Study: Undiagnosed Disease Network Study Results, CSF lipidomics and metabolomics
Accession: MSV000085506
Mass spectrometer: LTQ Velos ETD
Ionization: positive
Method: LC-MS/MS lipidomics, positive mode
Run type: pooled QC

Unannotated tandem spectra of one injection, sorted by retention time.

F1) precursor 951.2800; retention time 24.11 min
- 475.1061|33.0
- 535.2483|41.1
- 601.4065|25.2
- 609.4489|27.8
- 611.5179|30.1
- 729.1224|34.8
- 807.9258|94.8
- 866.8105|50.7
- 888.6873|31.7
- 892.0983|30.1
- 915.2639|100.0
- 933.9316|31.1
- 934.8910|84.0
- 936.9760|94.9

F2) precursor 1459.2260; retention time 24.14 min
- 1161.0453|9.5
- 1234.9817|12.1
- 1248.0663|7.7
- 1249.1219|30.8
- 1262.9882|7.4
- 1322.3297|8.1
- 1323.1470|34.4
- 1336.4623|37.7
- 1337.1388|100.0
- 1352.2902|7.7
- 1353.0360|22.6
- 1411.0719|33.7
- 1425.1304|15.3
- 1427.0480|7.3

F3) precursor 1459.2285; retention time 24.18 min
- 1160.0874|8.8
- 1234.1166|15.1
- 1247.0408|8.0
- 1248.1412|26.9
- 1262.2860|5.8
- 1321.0094|6.6
- 1322.0657|47.8
- 1335.2993|25.9
- 1336.1869|100.0
- 1351.4147|9.2
- 1352.2517|26.8
- 1410.0548|54.0
- 1424.0408|12.7
- 1426.1313|15.4

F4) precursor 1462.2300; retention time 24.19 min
- 1237.0878|20.5
- 1251.0946|32.4
- 1324.1311|14.6
- 1325.0237|51.4
- 1337.1718|16.0
- 1338.3174|33.2
- 1339.1080|100.0
- 1354.3506|11.9
- 1355.0801|27.6
- 1412.4008|16.8
- 1413.1112|69.3
- 1426.9816|16.0
- 1429.0000|24.5
- 1444.9429|15.0

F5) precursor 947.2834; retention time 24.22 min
- 667.9507|41.7
- 885.1833|39.8
- 887.5703|44.1
- 891.5258|38.6
- 893.3217|51.1
- 897.7733|54.9
- 911.7562|96.9
- 917.7847|54.2
- 920.7276|76.5
- 923.0163|37.9
- 924.4293|40.9
- 929.3113|68.6
- 930.4877|100.0
- 933.7652|58.4

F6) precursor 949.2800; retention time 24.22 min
- 429.0597|42.6
- 639.3481|50.0
- 656.9750|70.7
- 661.4236|49.7
- 695.2803|35.1
- 837.8676|56.1
- 863.8802|40.6
- 890.7566|62.9
- 910.6353|34.4
- 912.0029|92.9
- 913.8129|57.6
- 928.6159|67.0
- 930.8457|100.0
- 931.6979|85.5

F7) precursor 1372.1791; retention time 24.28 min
- 1163.0680|3.3
- 1177.1654|3.2
- 1250.5780|7.2
- 1251.1833|18.8
- 1264.9418|2.1
- 1338.4299|19.2
- 1339.1576|100.0
- 1354.3026|3.8
- 1355.2209|8.1

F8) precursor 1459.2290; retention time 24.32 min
- 1160.9766|6.8
- 1234.9915|16.4
- 1248.9740|28.2
- 1263.0574|6.9
- 1323.1376|35.3
- 1335.3479|5.7
- 1336.8976|100.0
- 1337.7262|7.1
- 1353.0240|23.1
- 1410.0179|5.6
- 1411.0756|37.0
- 1425.0522|24.9
- 1426.9036|11.2
- 1443.2421|7.3

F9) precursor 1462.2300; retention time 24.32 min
- 1237.1616|21.0
- 1250.3132|10.3
- 1251.1125|27.7
- 1324.1165|10.5
- 1325.0944|43.3
- 1337.3080|8.1
- 1338.3756|37.9
- 1339.1960|100.0
- 1354.0924|8.5
- 1355.1971|23.5
- 1413.1241|49.0
- 1427.2003|30.7
- 1429.1145|13.6
- 1445.2751|8.9

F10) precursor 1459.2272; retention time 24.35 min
- 1160.0381|10.3
- 1234.0502|17.2
- 1247.1897|11.2
- 1248.1332|32.0
- 1321.1842|9.0
- 1322.1530|43.5
- 1335.3502|27.9
- 1336.1705|100.0
- 1352.0006|24.2
- 1409.6486|18.1
- 1410.2816|28.9
- 1423.6277|12.4
- 1424.2830|27.4
- 1442.1102|7.2

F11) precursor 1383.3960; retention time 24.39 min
- 340.9716|27.0
- 355.0068|42.3
- 356.2512|20.5
- 429.0297|46.3
- 430.1459|18.3
- 431.0531|18.6
- 445.2364|11.8
- 503.1544|21.8
- 504.0519|15.2
- 505.0690|18.5
- 1296.0192|14.8
- 1334.5262|81.6
- 1335.2479|100.0
- 1349.2140|23.2

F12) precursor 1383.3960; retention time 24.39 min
- 281.0727|9.3
- 340.9901|12.2
- 355.0977|57.8
- 356.1866|12.3
- 371.2675|5.4
- 429.1046|48.2
- 430.1986|25.4
- 503.0995|11.1
- 504.1737|18.0
- 1294.9332|5.4
- 1333.4807|43.5
- 1334.3783|100.0
- 1347.6177|9.7
- 1348.3894|23.1

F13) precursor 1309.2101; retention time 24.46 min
- 1027.0260|2.6
- 1100.0792|2.8
- 1101.0636|10.2
- 1115.0905|4.8
- 1188.2679|6.1
- 1189.0892|41.9
- 1203.1058|2.9
- 1276.4335|17.0
- 1277.1416|100.0
- 1292.4628|6.2
- 1293.1191|26.2

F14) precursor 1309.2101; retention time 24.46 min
- 1026.0623|2.8
- 1099.1537|2.5
- 1100.1494|10.5
- 1113.3458|2.3
- 1114.1755|6.4
- 1187.2601|6.2
- 1188.0962|33.8
- 1202.3311|2.2
- 1274.9343|6.2
- 1276.1029|100.0
- 1276.7987|4.6
- 1292.0105|26.0

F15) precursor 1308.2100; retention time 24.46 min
- 1025.1138|3.5
- 1099.0433|11.4
- 1113.0250|7.0
- 1187.0070|41.8
- 1201.1417|2.3
- 1273.7278|2.5
- 1275.0599|100.0
- 1290.3672|4.8
- 1291.1449|20.0

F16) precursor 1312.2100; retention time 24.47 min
- 1102.2662|3.1
- 1103.2340|8.4
- 1116.2224|3.4
- 1117.1813|5.2
- 1189.1938|4.2
- 1190.2646|9.5
- 1191.2104|45.0
- 1205.3248|2.8
- 1277.6499|5.2
- 1278.5547|23.8
- 1279.2102|100.0
- 1279.9871|4.2
- 1293.8103|3.8
- 1295.1458|36.9

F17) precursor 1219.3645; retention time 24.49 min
- 269.2069|19.8
- 281.0108|25.7
- 340.9927|44.7
- 355.0873|100.0
- 356.1075|31.9
- 357.0873|21.0
- 371.0834|77.4
- 372.1753|32.2
- 429.1971|21.8
- 430.1315|24.5
- 445.1832|62.2
- 446.1107|36.9
- 447.2548|32.5
- 519.3491|21.4

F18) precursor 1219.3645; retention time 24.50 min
- 281.0118|15.9
- 341.0923|48.4
- 355.0898|84.8
- 356.1874|40.1
- 358.9490|15.4
- 371.2020|100.0
- 372.1296|29.4
- 429.0601|40.8
- 430.1450|35.6
- 445.1338|68.5
- 446.1398|49.8
- 503.1906|20.1
- 504.1381|19.0
- 1131.2693|17.9

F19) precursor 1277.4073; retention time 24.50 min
- 281.1398|7.3
- 341.2227|7.3
- 429.0413|11.3
- 430.4146|7.1
- 1028.1862|8.2
- 1102.1943|26.3
- 1115.2128|7.0
- 1116.3103|30.2
- 1186.6294|11.1
- 1187.3126|10.6
- 1189.2623|27.3
- 1190.2627|100.0
- 1237.9700|10.6
- 1260.1021|7.0

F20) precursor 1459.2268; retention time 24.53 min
- 1235.0613|11.7
- 1248.0643|7.9
- 1249.1592|30.3
- 1322.4613|13.7
- 1323.0829|27.2
- 1335.9884|17.5
- 1336.5914|24.1
- 1337.1982|100.0
- 1352.4938|17.2
- 1353.2305|30.5
- 1411.1100|22.9
- 1425.0967|41.7
- 1427.1825|8.6
- 1443.1969|14.1

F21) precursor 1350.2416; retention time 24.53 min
- 429.0063|66.2
- 1037.7344|49.4
- 1065.6887|54.2
- 1187.1387|46.4
- 1207.1058|79.5
- 1265.9042|39.1
- 1283.8685|56.9
- 1290.9674|44.8
- 1294.9879|48.1
- 1302.8163|71.8
- 1314.9922|87.3
- 1316.1821|37.5
- 1319.7616|65.8
- 1332.9006|100.0

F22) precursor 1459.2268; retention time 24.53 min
- 1160.1888|7.3
- 1174.2578|7.6
- 1234.1509|7.6
- 1248.2384|27.0
- 1262.2422|7.4
- 1321.2720|7.2
- 1322.2034|19.9
- 1335.2863|23.9
- 1336.2020|100.0
- 1352.0507|36.8
- 1410.2965|19.9
- 1423.6835|8.5
- 1424.3712|18.0
- 1441.9615|10.1

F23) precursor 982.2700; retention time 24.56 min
- 281.0625|80.8
- 282.0647|31.0
- 283.0381|22.3
- 341.0128|35.8
- 342.0366|16.8
- 355.0735|50.6
- 356.0790|25.6
- 357.0758|18.0
- 429.0852|100.0
- 430.1117|68.1
- 431.0774|52.2
- 503.1184|71.4
- 504.1179|60.5
- 505.0926|53.1

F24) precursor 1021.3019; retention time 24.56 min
- 282.3112|100.0
- 672.4037|27.0
- 719.7703|37.2
- 935.8610|37.9
- 939.6900|27.5
- 955.1703|36.5
- 960.8196|30.7
- 961.7566|37.2
- 985.5815|47.8
- 989.2515|29.0
- 1004.1590|67.6
- 1005.6797|38.4
- 1008.3729|33.5
- 1012.1046|59.6

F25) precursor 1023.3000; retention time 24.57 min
- 281.0322|24.6
- 429.1155|100.0
- 503.0168|44.7
- 739.6395|33.0
- 769.5220|39.1
- 828.0270|26.5
- 921.1437|44.2
- 963.6260|33.6
- 964.6833|41.5
- 979.2718|32.5
- 981.0045|27.6
- 987.8066|50.0
- 1005.6752|98.9
- 1011.6313|30.9

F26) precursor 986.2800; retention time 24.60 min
- 281.0186|49.1
- 282.0002|40.2
- 283.0039|66.3
- 283.9969|33.9
- 357.0644|49.0
- 429.0537|33.1
- 430.0589|47.6
- 431.0708|100.0
- 432.0582|79.6
- 433.0363|55.7
- 505.0756|73.4
- 506.0947|76.5
- 507.0532|57.6
- 508.0884|31.4

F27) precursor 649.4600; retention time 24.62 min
- 347.2341|4.0
- 348.2199|4.5
- 385.2768|5.9
- 386.2609|9.1
- 441.3394|48.5
- 442.2851|100.0
- 443.2530|14.7
- 591.5733|5.5
- 592.4135|36.5
- 593.3947|9.3

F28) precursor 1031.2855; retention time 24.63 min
- 342.1199|40.0
- 734.4249|35.8
- 889.1133|44.8
- 895.3585|51.5
- 935.7883|38.7
- 946.5542|44.4
- 967.9364|41.2
- 972.8896|53.5
- 983.7155|33.7
- 991.7352|39.8
- 994.7608|97.3
- 995.7747|63.6
- 1012.7156|63.5
- 1013.7382|100.0

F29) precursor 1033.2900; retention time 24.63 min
- 937.6648|4.0
- 968.3317|3.0
- 975.4254|3.5
- 983.7968|30.8
- 984.9255|9.6
- 997.2678|6.5
- 998.0621|4.2
- 999.7271|100.0
- 1000.8542|42.6
- 1001.9245|3.5
- 1002.6569|2.9
- 1015.1198|12.5
- 1015.9365|38.7
- 1016.8994|11.3

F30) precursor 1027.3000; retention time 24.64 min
- 355.0595|39.0
- 429.1215|67.4
- 911.7036|41.0
- 939.0725|29.8
- 940.1484|65.4
- 941.8157|34.2
- 964.7673|32.0
- 967.8326|69.0
- 971.6906|100.0
- 990.6465|40.0
- 994.1080|32.9
- 997.9681|40.2
- 1008.9447|91.3
- 1009.8892|47.6

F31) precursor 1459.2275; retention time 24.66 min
- 1160.9204|10.7
- 1248.2062|10.4
- 1249.1001|38.4
- 1263.1488|18.4
- 1323.0975|25.6
- 1335.1041|13.4
- 1336.5620|65.3
- 1337.1792|100.0
- 1352.4762|12.3
- 1353.2524|31.3
- 1402.3599|10.9
- 1411.1671|26.5
- 1425.0388|73.4
- 1443.1802|13.3

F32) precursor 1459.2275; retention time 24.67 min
- 1159.9128|5.5
- 1234.1090|4.2
- 1246.8993|3.9
- 1248.0863|29.3
- 1261.2874|3.7
- 1262.0647|15.6
- 1322.0538|24.3
- 1335.1769|20.9
- 1336.0624|100.0
- 1352.0924|21.9
- 1410.0568|19.3
- 1423.9463|44.5
- 1425.9742|7.2
- 1442.1584|10.5

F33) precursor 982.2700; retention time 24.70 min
- 281.0364|86.4
- 282.0198|27.2
- 283.0422|29.1
- 340.9845|43.4
- 342.0357|20.6
- 355.0635|61.3
- 356.1134|18.8
- 357.0423|32.9
- 429.0711|100.0
- 430.0872|68.8
- 431.0908|78.0
- 503.0665|76.4
- 504.0974|55.4
- 505.0752|72.3

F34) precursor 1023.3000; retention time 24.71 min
- 576.3804|10.2
- 605.6324|100.0
- 801.3644|53.7
- 879.5692|85.9
- 963.8043|43.6
- 964.8104|16.4
- 982.6258|88.2
- 984.9758|30.7
- 1005.1733|73.4
- 1006.2268|39.6
- 1017.7288|64.0

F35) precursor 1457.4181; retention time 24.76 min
- 355.0127|31.1
- 356.1518|17.3
- 429.1019|41.8
- 430.1365|21.7
- 431.0986|10.1
- 505.0936|18.7
- 1171.3274|9.1
- 1247.1469|12.0
- 1321.0680|26.6
- 1334.9503|70.7
- 1350.9647|22.7
- 1408.2412|39.8
- 1409.1340|100.0
- 1423.2649|60.1

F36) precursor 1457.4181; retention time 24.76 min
- 341.0036|13.1
- 355.0074|34.9
- 356.0507|9.9
- 358.9521|6.1
- 429.1257|37.6
- 430.2188|18.0
- 503.0857|22.2
- 504.2303|9.5
- 576.9988|5.2
- 1391.0652|6.4
- 1407.3369|47.8
- 1408.3730|100.0
- 1422.0615|16.6
- 1422.7043|7.8

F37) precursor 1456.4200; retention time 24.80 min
- 341.0283|30.4
- 355.1376|59.5
- 415.1230|9.9
- 429.1829|80.2
- 445.1361|15.1
- 503.1671|43.3
- 577.1912|12.6
- 1368.2144|10.4
- 1405.5842|39.7
- 1406.7592|67.7
- 1407.3800|100.0
- 1420.6780|22.8
- 1421.5101|35.8
- 1439.1442|12.8

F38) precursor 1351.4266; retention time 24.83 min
- 281.2638|25.0
- 341.1009|21.0
- 355.0893|100.0
- 429.2946|95.8
- 430.2198|37.4
- 502.9796|48.8
- 505.1630|30.2
- 869.1489|22.7
- 1176.0364|22.5
- 1245.0845|25.6
- 1264.1256|30.9
- 1265.0972|40.1
- 1333.6899|26.1
- 1336.1626|36.6

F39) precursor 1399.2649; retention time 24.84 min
- 1101.0209|6.0
- 1115.0182|4.9
- 1175.0618|6.8
- 1187.9945|7.3
- 1189.0291|30.2
- 1263.1381|18.2
- 1275.2583|9.3
- 1276.2976|22.1
- 1277.2518|100.0
- 1292.5970|11.9
- 1293.2838|26.5
- 1351.1876|14.2
- 1365.2109|18.0
- 1367.0043|5.7

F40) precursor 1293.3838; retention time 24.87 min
- 324.9202|24.0
- 341.0193|43.4
- 342.0447|31.6
- 343.0700|20.4
- 355.1537|74.0
- 356.0709|57.4
- 371.1093|91.4
- 372.2158|57.9
- 429.0905|52.0
- 430.1647|34.0
- 431.1271|46.8
- 445.1611|100.0
- 446.0494|30.4
- 503.1055|34.0

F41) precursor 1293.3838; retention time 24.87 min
- 325.0772|21.4
- 341.0174|51.8
- 342.1687|17.0
- 355.0993|100.0
- 356.0529|34.0
- 371.1931|76.1
- 372.1083|21.1
- 429.1292|61.9
- 430.1545|23.3
- 445.0741|56.7
- 446.0702|27.9
- 503.2628|15.7
- 519.1178|24.4
- 1277.2292|14.8

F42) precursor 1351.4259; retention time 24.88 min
- 355.0677|27.0
- 355.9784|34.9
- 429.1017|66.7
- 503.1800|66.9
- 504.1254|69.7
- 562.2305|25.8
- 1022.0587|24.3
- 1258.7208|43.3
- 1259.6442|44.4
- 1260.3188|100.0
- 1291.0638|28.7
- 1324.3960|23.3
- 1332.9729|46.9
- 1335.2538|34.8

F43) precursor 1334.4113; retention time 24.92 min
- 654.8220|6.6
- 951.1054|13.8
- 965.1199|5.9
- 1084.9973|9.6
- 1158.9410|16.8
- 1172.9056|14.1
- 1246.9718|100.0
- 1250.1759|10.5
- 1267.0221|12.7
- 1275.7921|7.9
- 1292.5303|11.5
- 1299.7604|13.3
- 1316.8931|9.4
- 1317.8826|6.6

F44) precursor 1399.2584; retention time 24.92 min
- 1100.2139|5.4
- 1114.1976|6.7
- 1173.9214|6.0
- 1186.8964|4.2
- 1188.0981|26.6
- 1201.9453|4.3
- 1261.9491|8.6
- 1275.1703|22.4
- 1276.2148|100.0
- 1291.0823|7.1
- 1292.2268|35.5
- 1310.8792|5.8
- 1350.1322|13.9
- 1363.9587|14.2

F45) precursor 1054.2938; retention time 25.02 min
- 147.0655|28.7
- 149.0449|39.0
- 207.0326|21.4
- 221.0842|90.1
- 225.0430|39.7
- 266.9992|26.7
- 281.0510|88.4
- 285.0094|19.6
- 299.0616|40.4
- 341.0174|64.2
- 355.0696|100.0
- 359.0289|28.1
- 400.9850|18.9
- 415.0369|28.0

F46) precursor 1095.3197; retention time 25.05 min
- 826.3860|62.3
- 863.6422|41.0
- 1041.4087|55.6
- 1043.4640|100.0
- 1053.0203|23.2
- 1057.6412|77.0
- 1063.6484|74.5
- 1066.8046|70.0
- 1076.0476|64.4

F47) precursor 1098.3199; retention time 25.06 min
- 633.5833|7.9
- 1011.0994|39.6
- 1039.8011|100.0
- 1053.7280|17.5
- 1057.4540|7.7
- 1069.5337|11.5
- 1072.7246|13.0
- 1075.8314|19.8
- 1079.8817|44.2
- 1080.6130|60.3
- 1083.8094|20.5
- 1086.6412|6.3

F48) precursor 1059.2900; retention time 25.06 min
- 281.0519|37.4
- 282.0394|32.4
- 283.0443|40.2
- 355.1039|72.3
- 356.0803|74.3
- 357.0571|100.0
- 358.0927|52.3
- 430.1262|30.5
- 431.1035|47.7
- 432.0749|33.1
- 504.1386|23.1
- 505.1166|38.6
- 506.0958|35.6
- 1042.3973|29.0

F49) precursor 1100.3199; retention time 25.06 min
- 280.9802|23.4
- 416.0702|13.7
- 595.4136|36.8
- 784.6661|33.0
- 1011.9333|100.0
- 1040.6678|35.0
- 1041.8181|70.8
- 1052.6766|33.4
- 1071.5793|50.4
- 1072.7200|23.9
- 1073.3864|41.9
- 1076.6797|13.5
- 1086.6050|17.6
- 1096.4790|23.6

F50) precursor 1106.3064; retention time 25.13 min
- 967.6787|5.1
- 1048.6525|8.8
- 1050.8140|11.1
- 1056.7859|5.1
- 1060.8127|5.2
- 1061.8682|3.9
- 1066.0422|4.2
- 1072.6833|4.2
- 1074.9766|100.0
- 1076.0393|40.9
- 1078.7384|7.3
- 1088.7197|11.8
- 1089.7314|27.5
- 1092.4491|5.7

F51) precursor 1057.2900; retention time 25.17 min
- 281.1073|45.4
- 282.1344|25.3
- 355.1155|100.0
- 356.1366|99.5
- 357.0992|55.7
- 429.0463|95.5
- 430.1635|67.4
- 431.2512|57.3
- 432.1365|26.7
- 503.1913|32.6
- 504.1835|53.1
- 505.1357|65.2
- 506.2116|23.9
- 1040.2336|35.3

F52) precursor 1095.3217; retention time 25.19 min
- 381.1698|24.6
- 430.2056|14.0
- 632.4322|26.3
- 640.5028|14.6
- 1038.2211|15.5
- 1058.3871|19.5
- 1060.9268|44.9
- 1061.7781|16.2
- 1075.9547|17.3
- 1077.3085|100.0
- 1078.2009|89.2
- 1078.9738|29.2
- 1081.7821|11.3
- 1087.3212|51.0

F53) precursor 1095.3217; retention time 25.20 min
- 465.2712|25.2
- 1017.8200|23.5
- 1020.9824|17.3
- 1034.9038|28.4
- 1045.6964|23.8
- 1049.1713|21.4
- 1065.6256|38.3
- 1067.4095|37.8
- 1075.0775|100.0
- 1075.9437|57.2
- 1076.9489|17.3
- 1077.8241|98.3
- 1079.1515|20.2
- 1081.7942|18.6

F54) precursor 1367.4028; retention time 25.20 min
- 281.0803|19.4
- 325.0216|23.6
- 340.9486|42.7
- 355.1053|82.7
- 356.1512|33.0
- 357.1032|27.4
- 371.1639|63.4
- 372.1294|33.6
- 428.9749|100.0
- 430.1141|60.4
- 431.1116|35.4
- 445.1324|81.7
- 446.1012|23.3
- 503.1277|29.5

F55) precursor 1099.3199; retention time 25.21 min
- 460.9409|22.1
- 754.6158|24.3
- 1011.0762|32.7
- 1015.6172|22.7
- 1039.5939|38.9
- 1041.7726|33.4
- 1051.6321|28.9
- 1053.5541|28.0
- 1055.7863|38.3
- 1057.7207|27.7
- 1063.9025|66.7
- 1077.1410|49.5
- 1082.1816|100.0
- 1089.7729|22.5

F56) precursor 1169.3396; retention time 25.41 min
- 519.5201|18.3
- 755.8129|13.6
- 1030.3853|39.4
- 1069.4186|11.1
- 1111.0349|83.6
- 1113.6516|29.8
- 1114.7214|23.6
- 1121.9205|26.8
- 1126.2158|17.9
- 1127.4569|21.8
- 1143.3932|14.4
- 1144.7292|28.4
- 1148.9948|100.0

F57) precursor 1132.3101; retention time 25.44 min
- 281.1300|26.6
- 283.0196|25.3
- 341.0696|30.8
- 342.0206|21.0
- 343.0456|30.1
- 355.0533|70.3
- 356.0750|55.9
- 357.0544|76.6
- 429.1364|69.4
- 430.0836|73.4
- 431.1888|100.0
- 432.1415|33.3
- 505.2021|34.0
- 1115.4473|35.0

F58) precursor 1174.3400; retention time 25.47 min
- 429.1030|47.7
- 611.6538|88.4
- 893.6356|55.7
- 922.6344|57.1
- 935.7051|37.2
- 939.6562|94.7
- 1058.6323|89.6
- 1066.6719|62.1
- 1085.8895|64.1
- 1138.8116|53.9
- 1145.6467|37.4
- 1150.5193|100.0
- 1155.9543|72.3
- 1161.7325|69.3

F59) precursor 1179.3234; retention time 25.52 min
- 691.5341|15.6
- 717.1486|23.2
- 857.8259|20.4
- 1091.7830|41.1
- 1095.6675|26.7
- 1117.0188|14.3
- 1119.9058|31.3
- 1122.0190|19.1
- 1122.8826|16.8
- 1132.5663|21.0
- 1144.4590|41.0
- 1155.1998|21.1
- 1161.9480|74.9
- 1162.8217|100.0

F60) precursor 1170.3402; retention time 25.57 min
- 937.8046|20.9
- 1055.8943|5.8
- 1058.8278|48.7
- 1114.8516|100.0
- 1115.8929|81.9
- 1120.0137|24.9
- 1120.6361|28.0
- 1123.3390|6.4
- 1141.6421|21.5
- 1152.4791|8.5
- 1153.5935|65.5
- 1161.8705|15.8

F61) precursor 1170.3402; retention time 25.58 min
- 750.2885|5.8
- 886.5355|20.4
- 987.5553|28.6
- 1001.6367|13.7
- 1107.3514|12.5
- 1113.8458|100.0
- 1114.9469|31.5
- 1116.6196|7.0
- 1128.4719|11.8
- 1134.6782|50.7
- 1151.4377|39.1
- 1152.9960|39.9
- 1156.5531|25.6
- 1158.7794|12.6

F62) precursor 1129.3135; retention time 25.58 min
- 266.9516|17.0
- 281.1017|34.9
- 341.1275|35.4
- 355.0523|100.0
- 356.1608|45.5
- 357.1604|30.2
- 429.1086|98.6
- 430.0541|39.7
- 431.1264|55.4
- 503.1075|22.4
- 504.2114|13.4
- 505.1544|18.0
- 1111.9879|13.6
- 1113.3313|33.0

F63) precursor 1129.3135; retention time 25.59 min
- 281.0941|29.7
- 284.9977|9.5
- 325.0857|8.6
- 340.9989|35.0
- 342.0471|14.5
- 355.0285|91.9
- 356.0757|44.0
- 429.0421|100.0
- 430.1660|61.1
- 503.1669|25.1
- 504.1971|14.4
- 1110.9609|12.1
- 1111.8184|14.6
- 1112.4772|24.8

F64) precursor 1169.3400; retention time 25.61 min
- 857.5839|4.9
- 869.8124|4.8
- 975.7147|5.8
- 1016.0753|4.9
- 1058.0342|16.7
- 1095.0455|4.7
- 1108.7961|9.7
- 1113.8405|100.0
- 1133.5745|4.9
- 1135.8872|6.7
- 1140.5570|9.2
- 1141.6063|6.4
- 1150.9702|30.6
- 1151.9249|8.9

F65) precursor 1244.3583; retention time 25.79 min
- 1186.7262|19.5
- 1193.5608|36.4
- 1206.9691|36.8
- 1226.2494|100.0

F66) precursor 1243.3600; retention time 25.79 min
- 351.2543|15.8
- 471.4794|8.0
- 875.3754|11.5
- 1111.1276|18.7
- 1158.0771|25.5
- 1197.6266|10.4
- 1203.4891|7.2
- 1211.2175|19.0
- 1214.5588|32.8
- 1222.7183|19.5
- 1224.1144|35.0
- 1225.0516|40.0
- 1226.1448|100.0
- 1227.4755|7.6

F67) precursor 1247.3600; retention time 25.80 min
- 803.3696|13.4
- 951.0582|4.4
- 994.7021|58.7
- 1025.0956|30.2
- 1187.7322|15.7
- 1189.6963|100.0
- 1194.9121|30.9
- 1200.0602|16.2
- 1201.3981|25.6
- 1208.0548|17.3
- 1214.5038|34.1
- 1218.5834|27.4
- 1222.8260|35.5
- 1238.5045|13.1

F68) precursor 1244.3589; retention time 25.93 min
- 925.6803|20.3
- 1104.7917|36.7
- 1128.2094|25.3
- 1129.1102|17.9
- 1184.8195|24.0
- 1187.7904|21.4
- 1206.6267|29.8
- 1208.8306|100.0
- 1209.6354|17.0
- 1214.7706|48.5
- 1224.7372|39.3
- 1226.9403|57.9
- 1228.0399|56.3
- 1238.9541|19.4

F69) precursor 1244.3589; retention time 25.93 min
- 1041.6453|19.6
- 1111.4751|21.7
- 1115.4323|5.6
- 1130.8237|12.4
- 1183.1466|18.4
- 1189.1411|14.6
- 1189.8102|6.2
- 1200.7219|16.1
- 1205.3469|15.3
- 1206.5072|4.0
- 1212.8243|8.7
- 1226.0686|100.0
- 1226.9834|67.5

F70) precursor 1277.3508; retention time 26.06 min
- 147.0657|34.4
- 149.0446|58.4
- 207.0319|27.2
- 221.0839|100.0
- 225.0425|49.7
- 266.9987|34.4
- 281.0509|89.7
- 282.0509|26.4
- 285.0088|27.4
- 299.0612|45.1
- 341.0172|75.3
- 342.0181|26.5
- 355.0698|68.2
- 359.0282|26.4

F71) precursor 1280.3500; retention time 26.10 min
- 281.0424|43.1
- 283.0458|28.9
- 341.1137|38.4
- 342.0930|25.7
- 355.0373|100.0
- 356.0508|73.8
- 357.0538|67.1
- 429.0039|87.1
- 430.1156|70.8
- 431.0777|91.0
- 432.0864|27.7
- 503.0899|41.1
- 504.1859|43.3
- 505.1157|49.6

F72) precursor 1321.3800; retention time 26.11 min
- 399.2465|35.6
- 503.9390|7.8
- 803.0833|10.9
- 1061.6628|82.2
- 1172.7283|26.0
- 1173.9000|44.6
- 1205.9500|48.2
- 1261.5519|37.0
- 1263.4851|6.5
- 1268.8301|26.8
- 1283.7603|32.2
- 1302.7765|7.9
- 1303.6630|100.0
- 1307.5839|57.3

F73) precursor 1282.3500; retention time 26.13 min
- 281.0784|40.8
- 343.0533|38.1
- 355.0427|73.8
- 356.1382|67.0
- 357.0753|100.0
- 358.0790|45.9
- 429.1989|47.6
- 430.1474|49.9
- 431.0853|78.8
- 432.1042|82.3
- 433.1496|45.7
- 505.2569|35.1
- 506.1183|53.6
- 1265.1021|45.8

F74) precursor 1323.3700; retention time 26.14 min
- 966.6023|83.5
- 1018.7634|92.0
- 1027.0905|78.7
- 1048.7606|43.9
- 1058.9642|46.1
- 1263.0481|99.7
- 1264.8931|55.5
- 1282.2345|46.1
- 1282.8865|100.0
- 1284.5375|67.2
- 1292.7480|58.5
- 1302.0270|65.2
- 1304.0659|60.5
- 1312.0449|55.8

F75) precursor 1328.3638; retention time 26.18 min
- 519.7294|20.0
- 578.3430|20.5
- 695.4366|19.4
- 1031.2976|18.1
- 1071.9741|22.6
- 1213.3210|19.2
- 1215.3711|36.8
- 1248.8591|18.3
- 1268.8118|19.1
- 1270.2213|41.2
- 1293.5352|27.4
- 1310.7600|28.1
- 1311.9513|100.0
- 1320.4796|50.6

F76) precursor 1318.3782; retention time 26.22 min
- 1187.9573|19.8
- 1190.0164|10.5
- 1247.3578|30.5
- 1259.4170|9.0
- 1268.7623|37.1
- 1285.0946|18.3
- 1288.4897|29.8
- 1291.6094|11.3
- 1302.8940|100.0
- 1304.1135|33.5

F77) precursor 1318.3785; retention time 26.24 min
- 355.0189|40.5
- 702.7139|74.5
- 943.2990|43.4
- 1234.2540|53.1
- 1260.7485|68.8
- 1261.5471|58.6
- 1266.6959|66.7
- 1271.1069|44.8
- 1277.0409|100.0
- 1280.2606|62.1
- 1283.3005|64.8
- 1300.8763|37.0
- 1303.1974|59.6
- 1310.4933|56.3

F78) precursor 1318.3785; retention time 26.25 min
- 1018.9705|41.2
- 1199.2566|35.8
- 1256.4786|73.0
- 1259.4558|29.3
- 1263.2598|47.1
- 1267.0040|33.4
- 1267.9865|55.8
- 1273.6542|52.8
- 1283.7178|34.9
- 1294.3193|42.7
- 1298.9685|63.7
- 1300.0642|87.8
- 1301.8488|80.9
- 1306.3114|100.0

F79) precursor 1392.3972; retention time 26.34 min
- 453.2577|12.0
- 840.5428|8.9
- 977.0111|9.9
- 1260.8020|9.4
- 1308.2815|21.1
- 1335.3289|17.3
- 1340.5310|15.8
- 1346.9249|12.5
- 1357.0560|10.4
- 1357.9039|28.6
- 1359.2183|15.1
- 1373.9250|52.5
- 1375.0854|100.0
- 1376.0394|85.0

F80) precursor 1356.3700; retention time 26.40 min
- 341.0780|4.8
- 343.0848|4.6
- 355.0504|7.5
- 355.9743|6.7
- 357.1278|12.6
- 358.1111|5.5
- 429.0699|4.3
- 430.0977|7.2
- 431.0667|11.0
- 432.0468|5.7
- 433.1459|4.2
- 505.1836|5.8
- 1339.2666|3.5
- 1356.3850|100.0

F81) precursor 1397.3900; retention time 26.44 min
- 615.7670|12.9
- 1144.8276|15.6
- 1301.6786|7.7
- 1333.6421|18.1
- 1337.3729|7.7
- 1345.7159|7.0
- 1349.0481|8.9
- 1355.7979|8.8
- 1362.8644|5.5
- 1365.2483|5.0
- 1379.1057|4.9
- 1379.8190|15.0
- 1387.8040|5.4
- 1397.3721|100.0

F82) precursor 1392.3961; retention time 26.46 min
- 1276.2058|63.1
- 1335.0383|69.9
- 1350.7831|100.0
- 1352.5066|57.1
- 1359.8160|91.2
- 1367.4113|34.2
- 1371.4810|31.0

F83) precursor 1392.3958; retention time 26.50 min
- 862.8580|36.5
- 914.5182|11.8
- 1324.6116|91.9
- 1332.7506|24.0
- 1336.4899|18.6
- 1344.8865|41.5
- 1359.0612|92.1
- 1366.3922|100.0
- 1370.1714|63.8
- 1375.0947|40.2
- 1375.8796|21.9
- 1376.5107|39.4
- 1382.1456|59.2

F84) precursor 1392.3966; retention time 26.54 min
- 1057.3363|23.2
- 1058.1139|42.6
- 1067.8136|46.6
- 1112.6057|14.3
- 1307.2179|16.7
- 1327.0535|21.8
- 1332.8883|30.7
- 1333.7014|17.4
- 1337.5358|41.7
- 1345.5964|63.4
- 1347.0844|19.9
- 1373.9556|35.7
- 1374.9529|100.0
- 1375.6238|37.2

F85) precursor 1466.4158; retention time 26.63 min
- 711.4862|56.8
- 1399.0289|16.7
- 1405.8759|59.5
- 1408.2911|52.2
- 1408.9453|100.0
- 1412.1001|9.3
- 1427.1864|46.9
- 1428.6416|51.7
- 1440.4395|52.5
- 1441.4570|44.4
- 1449.8057|67.8

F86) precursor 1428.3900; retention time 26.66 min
- 325.0057|27.8
- 341.0751|40.3
- 342.0246|25.7
- 343.0328|25.7
- 355.0325|89.4
- 356.0549|47.8
- 357.0129|54.6
- 429.0533|89.0
- 430.0824|70.0
- 431.1229|100.0
- 432.0639|25.1
- 503.1465|51.1
- 504.1010|39.2
- 505.1636|43.6

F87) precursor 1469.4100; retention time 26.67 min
- 1172.1837|24.4
- 1315.7965|13.5
- 1402.7821|100.0
- 1408.1089|53.5
- 1415.0889|40.6
- 1426.7650|12.7
- 1431.5288|15.7
- 1444.4653|22.9
- 1450.1182|14.4
- 1454.0956|11.9

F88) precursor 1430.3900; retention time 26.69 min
- 340.9968|46.4
- 342.0663|37.6
- 342.9641|58.7
- 354.9502|71.8
- 356.2150|59.7
- 357.0649|100.0
- 358.1067|33.6
- 429.0656|59.8
- 430.1315|63.7
- 431.0711|78.6
- 432.0945|38.9
- 433.1589|32.3
- 504.0964|33.5
- 505.1400|62.8

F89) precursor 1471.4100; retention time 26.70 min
- 870.6898|23.5
- 925.3273|49.6
- 1087.8033|22.8
- 1339.0137|19.6
- 1351.0002|22.3
- 1401.6610|15.1
- 1416.0961|62.8
- 1421.1986|93.3
- 1423.3527|23.1
- 1428.6646|34.0
- 1442.6992|17.7
- 1444.2606|26.3
- 1454.0142|100.0

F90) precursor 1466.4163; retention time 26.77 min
- 835.3820|22.0
- 1099.8181|55.4
- 1208.9633|27.8
- 1353.0165|26.1
- 1401.5714|57.4
- 1408.2152|72.0
- 1416.2313|36.4
- 1416.8657|48.8
- 1419.0088|94.8
- 1430.4121|35.2
- 1432.6454|62.5
- 1441.1605|26.8
- 1449.2316|65.6
- 1450.7087|100.0

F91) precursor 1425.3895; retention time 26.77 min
- 325.0759|14.2
- 326.1046|9.8
- 326.9592|6.4
- 340.9935|41.4
- 342.0381|14.8
- 355.1594|71.2
- 356.1354|24.3
- 369.0636|4.3
- 415.1165|13.2
- 429.0817|100.0
- 430.1810|36.2
- 503.1276|48.1
- 504.2101|18.2
- 1408.3154|5.9
